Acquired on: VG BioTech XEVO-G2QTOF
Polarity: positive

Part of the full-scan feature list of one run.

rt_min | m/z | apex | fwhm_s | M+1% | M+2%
0.06 | 182.984 | 4.3e2 | 1 | - | -
0.09 | 163.940 | 4.7e2 | 1 | - | -
0.10 | 159.967 | 5.2e2 | 1 | - | -
0.10 | 128.954 | 7.5e2 | 1 | - | -
0.12 | 159.967 | 4.1e2 | 2 | - | -
0.13 | 145.954 | 4.0e2 | 2 | - | -
0.14 | 145.932 | 4.5e2 | 1 | - | -
0.15 | 135.944 | 7.0e2 | 1 | - | -
0.16 | 142.963 | 3.9e2 | 1 | - | -
0.17 | 182.986 | 5.3e2 | 4 | - | -
0.17 | 159.971 | 3.6e2 | 1 | - | -
0.18 | 143.957 | 6.5e2 | 1 | - | -
0.18 | 118.943 | 4.2e2 | 1 | - | -
0.19 | 182.990 | 3.3e2 | 1 | - | -
0.20 | 159.967 | 4.2e2 | 1 | - | -
0.21 | 159.962 | 3.6e2 | 1 | - | -
0.22 | 145.956 | 3.3e2 | 1 | - | -
0.23 | 117.936 | 4.5e2 | 1 | - | -
0.23 | 142.963 | 3.7e2 | 1 | - | -
0.24 | 184.983 | 3.4e2 | 1 | - | -
0.25 | 158.004 | 3.4e2 | 2 | - | -
0.25 | 145.931 | 4.2e2 | 2 | - | -
0.26 | 159.965 | 3.6e2 | 2 | - | -
0.29 | 97.969 | 3.8e2 | 3 | - | -
0.29 | 142.962 | 3.8e2 | 2 | - | -
0.31 | 143.960 | 8.3e2 | 4 | 4 | 42
0.32 | 159.967 | 4.1e2 | 1 | - | -
0.33 | 145.931 | 5.2e2 | 2 | - | -
0.33 | 117.936 | 5.0e2 | 2 | - | -
0.33 | 163.942 | 6.1e2 | 5 | - | -
0.34 | 118.944 | 3.8e2 | 2 | - | -
0.35 | 117.937 | 4.2e2 | 3 | - | -
0.35 | 97.969 | 4.6e2 | 2 | - | -
0.36 | 159.969 | 4.5e2 | 7 | - | -
0.36 | 182.985 | 4.3e2 | 2 | - | -
0.37 | 97.971 | 4.6e2 | 4 | - | -
0.37 | 142.961 | 4.2e2 | 3 | - | -
0.39 | 118.946 | 3.6e2 | 1 | - | -
0.39 | 159.972 | 4.3e2 | 1 | - | -
0.40 | 142.962 | 4.2e2 | 2 | - | -
